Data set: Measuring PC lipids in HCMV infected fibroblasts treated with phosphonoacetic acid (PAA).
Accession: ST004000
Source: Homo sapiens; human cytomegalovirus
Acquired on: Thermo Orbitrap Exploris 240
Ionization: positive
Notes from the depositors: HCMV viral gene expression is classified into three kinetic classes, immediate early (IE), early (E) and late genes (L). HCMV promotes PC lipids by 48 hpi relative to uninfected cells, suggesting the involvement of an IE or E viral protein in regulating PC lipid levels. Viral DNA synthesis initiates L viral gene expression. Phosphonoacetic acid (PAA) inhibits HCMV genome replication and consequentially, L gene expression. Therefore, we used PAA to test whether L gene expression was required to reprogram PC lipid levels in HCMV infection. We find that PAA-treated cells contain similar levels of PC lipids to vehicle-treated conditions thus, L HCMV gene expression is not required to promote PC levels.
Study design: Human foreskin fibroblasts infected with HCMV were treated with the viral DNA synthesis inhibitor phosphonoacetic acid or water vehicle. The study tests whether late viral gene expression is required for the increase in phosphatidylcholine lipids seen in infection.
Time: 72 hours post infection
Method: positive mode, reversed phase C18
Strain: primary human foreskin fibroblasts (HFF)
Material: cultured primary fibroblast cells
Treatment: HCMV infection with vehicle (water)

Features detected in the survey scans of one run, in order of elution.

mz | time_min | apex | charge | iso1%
489.313 | 8.31 | 1.2e5 | - | -
668.619 | 8.31 | 8.9e4 | - | -
1033.823 | 8.33 | 5.3e5 | - | -
1075.871 | 8.33 | 4.9e5 | 1 | 85
1012.706 | 8.33 | 4.8e5 | - | -
644.597 | 8.33 | 4.4e5 | 1 | 39
890.663 | 8.33 | 3.2e5 | - | -
894.623 | 8.33 | 2.4e5 | - | -
614.587 | 8.33 | 2.3e5 | - | -
578.441 | 8.33 | 1.8e5 | - | -
956.739 | 8.33 | 1.6e5 | - | -
918.542 | 8.33 | 1.3e5 | - | -
852.645 | 8.34 | 6.9e5 | 1 | 41
796.584 | 8.34 | 5.2e5 | 1 | 57
632.597 | 8.34 | 4.3e5 | 1 | 58
812.672 | 8.34 | 3.7e5 | - | -
862.628 | 8.34 | 3.4e5 | - | -
808.665 | 8.34 | 2.8e5 | - | -
678.603 | 8.34 | 1.9e5 | - | -
754.536 | 8.34 | 1.9e5 | - | -
836.169 | 8.36 | 3.9e5 | - | -
786.682 | 8.36 | 3.2e5 | - | -
920.643 | 8.36 | 3.1e5 | 1 | 53
786.635 | 8.36 | 3.0e5 | - | -
592.457 | 8.36 | 2.2e5 | - | -
564.426 | 8.36 | 1.9e5 | - | -
720.650 | 8.36 | 1.8e5 | 1 | 73
520.399 | 8.36 | 1.5e5 | - | -
637.559 | 8.36 | 1.5e5 | - | -
283.263 | 8.36 | 1.2e5 | - | -
704.523 | 8.36 | 1.1e5 | - | -
998.606 | 8.36 | 1.1e5 | - | -
641.511 | 8.36 | 1.1e5 | - | -
576.571 | 8.37 | 7.5e5 | 1 | 50
1000.766 | 8.37 | 6.6e5 | 1 | 53
1022.747 | 8.37 | 5.5e5 | 1 | 45
614.535 | 8.37 | 5.4e5 | 1 | 32
836.697 | 8.37 | 5.2e5 | 1 | 65
858.680 | 8.37 | 5.1e5 | 1 | 63
695.702 | 8.37 | 3.8e5 | - | -
903.654 | 8.37 | 3.7e5 | 2 | 78
698.629 | 8.37 | 2.5e5 | - | -
965.625 | 8.37 | 1.4e5 | - | -
624.236 | 8.37 | 1.3e5 | - | -
201.204 | 8.37 | 1.0e5 | - | -
872.637 | 8.39 | 5.3e5 | - | -
830.707 | 8.39 | 4.8e5 | - | -
656.583 | 8.39 | 2.1e5 | - | -
853.692 | 8.39 | 1.9e5 | - | -
216.196 | 8.39 | 1.8e5 | - | -
834.680 | 8.41 | 8.1e5 | - | -
851.640 | 8.41 | 7.9e5 | - | -
812.698 | 8.41 | 7.8e5 | - | -
806.606 | 8.41 | 7.2e5 | 1 | 44
780.671 | 8.41 | 2.7e5 | - | -
202.180 | 8.41 | 2.4e5 | - | -
684.614 | 8.41 | 2.1e5 | - | -
987.615 | 8.41 | 2.0e5 | 1 | 55
842.591 | 8.41 | 1.9e5 | - | -
701.410 | 8.41 | 1.6e5 | - | -
230.211 | 8.41 | 1.3e5 | - | -
895.625 | 8.41 | 1.3e5 | - | -
730.539 | 8.41 | 1.1e5 | - | -
550.410 | 8.41 | 1.1e5 | - | -
642.603 | 8.42 | 6.1e5 | 1 | 33
656.619 | 8.42 | 4.8e5 | 1 | 41
1107.616 | 8.42 | 4.4e5 | 1 | 52
871.769 | 8.42 | 3.7e5 | - | -
899.802 | 8.42 | 3.6e5 | 1 | 56
885.786 | 8.42 | 2.8e5 | - | -
857.756 | 8.42 | 2.3e5 | - | -
532.339 | 8.42 | 2.3e5 | - | -
828.585 | 8.42 | 1.9e5 | 1 | 62
891.668 | 8.42 | 1.8e5 | - | -
815.586 | 8.42 | 1.7e5 | - | -
624.556 | 8.42 | 1.5e5 | - | -
660.614 | 8.42 | 1.2e5 | - | -
745.559 | 8.42 | 1.0e5 | - | -
801.570 | 8.42 | 9.3e4 | - | -
439.462 | 8.42 | 9.1e4 | - | -
628.587 | 8.44 | 7.6e5 | 1 | 54
591.496 | 8.44 | 7.2e5 | 1 | 39
551.503 | 8.44 | 6.6e5 | 1 | 32
822.599 | 8.44 | 4.1e5 | 1 | 50
693.686 | 8.44 | 3.6e5 | - | -
313.274 | 8.44 | 3.6e5 | - | -
607.470 | 8.44 | 2.1e5 | - | -
863.633 | 8.44 | 1.9e5 | - | -
579.444 | 8.44 | 9.8e4 | - | -
679.671 | 8.45 | 3.1e5 | 1 | 57
664.635 | 8.45 | 1.7e5 | - | -
1243.590 | 8.45 | 1.6e5 | - | -
849.655 | 8.45 | 1.3e5 | - | -
824.698 | 8.47 | 6.5e5 | 1 | 49
846.679 | 8.47 | 6.3e5 | 1 | 62
642.580 | 8.47 | 5.7e5 | 1 | 45
707.702 | 8.47 | 5.0e5 | 1 | 65
811.666 | 8.47 | 4.4e5 | - | -
551.550 | 8.47 | 2.1e5 | - | -
444.405 | 8.47 | 9.4e4 | - | -
844.580 | 8.49 | 1.7e5 | - | -
658.553 | 8.49 | 1.6e5 | - | -
778.554 | 8.49 | 1.5e5 | - | -
792.566 | 8.49 | 1.3e5 | - | -
1029.601 | 8.49 | 1.1e5 | - | -
294.939 | 8.49 | 1.1e5 | - | -
835.238 | 8.49 | 9.5e4 | - | -
818.593 | 8.49 | 9.2e4 | - | -
827.573 | 8.50 | 1.8e5 | - | -
425.446 | 8.50 | 1.0e5 | - | -
423.326 | 8.50 | 9.4e4 | - | -
656.544 | 8.50 | 7.4e4 | - | -
611.628 | 8.50 | 6.8e4 | - | -
804.587 | 8.52 | 6.5e5 | 1 | 52
861.682 | 8.52 | 1.8e5 | 1 | 73
855.666 | 8.52 | 1.5e5 | - | -
422.327 | 8.52 | 1.4e5 | - | -
562.402 | 8.52 | 9.4e4 | - | -
666.462 | 8.52 | 8.9e4 | - | -
633.485 | 8.53 | 7.2e5 | 1 | 36
339.289 | 8.53 | 3.5e5 | - | -
1007.788 | 8.53 | 3.2e5 | 1 | 85
1186.815 | 8.53 | 2.8e5 | 1 | 66
1164.833 | 8.53 | 2.7e5 | 1 | 94
248.026 | 8.53 | 8.7e4 | - | -
221.117 | 8.53 | 8.6e4 | - | -
708.495 | 8.53 | 8.4e4 | - | -
244.227 | 8.53 | 8.1e4 | - | -
818.654 | 8.55 | 3.9e5 | 1 | 27
690.651 | 8.57 | 7.8e5 | 1 | 51
684.570 | 8.57 | 6.9e5 | 1 | 43
808.621 | 8.57 | 3.5e5 | 1 | 61
850.634 | 8.57 | 3.0e5 | - | -
761.713 | 8.57 | 2.4e5 | - | -
1315.204 | 8.57 | 2.3e5 | - | -
577.421 | 8.57 | 1.1e5 | - | -
763.531 | 8.57 | 7.8e4 | - | -
1058.872 | 8.58 | 3.5e5 | 1 | 98
823.667 | 8.58 | 3.3e5 | - | -
830.603 | 8.58 | 1.7e5 | - | -
734.605 | 8.58 | 1.6e5 | - | -
916.678 | 8.58 | 1.3e5 | - | -
482.405 | 8.58 | 1.2e5 | - | -
848.618 | 8.58 | 8.7e4 | - | -
600.556 | 8.58 | 7.8e4 | - | -
801.656 | 8.60 | 3.6e5 | - | -
622.613 | 8.60 | 2.5e5 | 1 | 36
623.501 | 8.60 | 1.5e5 | - | -
742.538 | 8.60 | 7.2e4 | - | -
780.589 | 8.61 | 4.2e5 | 1 | 41
618.546 | 8.61 | 3.9e5 | - | -
666.639 | 8.61 | 2.8e5 | - | -
490.389 | 8.61 | 2.4e5 | - | -
608.597 | 8.61 | 2.0e5 | - | -
702.639 | 8.61 | 1.9e5 | - | -
802.570 | 8.61 | 1.8e5 | 1 | 60
361.274 | 8.61 | 1.7e5 | - | -
419.316 | 8.61 | 9.4e4 | - | -
643.527 | 8.63 | 7.2e5 | 1 | 50
970.653 | 8.63 | 7.1e5 | 1 | 59
632.634 | 8.63 | 5.1e5 | 1 | 41
708.650 | 8.63 | 4.5e5 | 1 | 49
856.734 | 8.63 | 4.4e5 | 1 | 63
694.634 | 8.65 | 6.7e5 | 1 | 50
1224.956 | 8.65 | 4.9e5 | 1 | 83
650.644 | 8.65 | 3.0e5 | 1 | 49
854.663 | 8.65 | 2.8e5 | - | -
659.501 | 8.65 | 2.8e5 | - | -
848.653 | 8.65 | 2.3e5 | - | -
590.587 | 8.65 | 1.5e5 | - | -
902.667 | 8.65 | 1.5e5 | - | -
479.408 | 8.65 | 1.1e5 | - | -
217.107 | 8.65 | 9.9e4 | - | -
721.718 | 8.66 | 5.2e5 | 1 | 44
603.534 | 8.66 | 4.0e5 | 1 | 47
693.687 | 8.66 | 3.4e5 | - | -
875.656 | 8.66 | 2.7e5 | - | -
708.705 | 8.66 | 2.1e5 | - | -
919.657 | 8.66 | 2.0e5 | - | -
698.255 | 8.66 | 1.5e5 | - | -
735.734 | 8.68 | 7.3e5 | 1 | 52
876.669 | 8.68 | 5.3e5 | 1 | 39
939.833 | 8.68 | 5.3e5 | 1 | 67
656.596 | 8.68 | 5.1e5 | 1 | 53
897.787 | 8.68 | 4.7e5 | 1 | 55
820.702 | 8.68 | 4.1e5 | 1 | 40
610.184 | 8.68 | 1.8e5 | 1 | 61
897.639 | 8.68 | 1.4e5 | - | -
845.674 | 8.68 | 1.3e5 | - | -
704.619 | 8.69 | 8.3e5 | 1 | 39
746.665 | 8.69 | 7.1e5 | 1 | 43
667.527 | 8.69 | 7.0e5 | 1 | 49
730.613 | 8.69 | 4.3e5 | - | -
718.634 | 8.69 | 4.2e5 | 1 | 56
911.803 | 8.69 | 3.6e5 | 1 | 49
644.561 | 8.69 | 3.4e5 | - | -
732.649 | 8.69 | 3.4e5 | 1 | 51
925.817 | 8.69 | 2.8e5 | 1 | 66
683.501 | 8.69 | 2.5e5 | - | -
684.650 | 8.69 | 2.2e5 | - | -
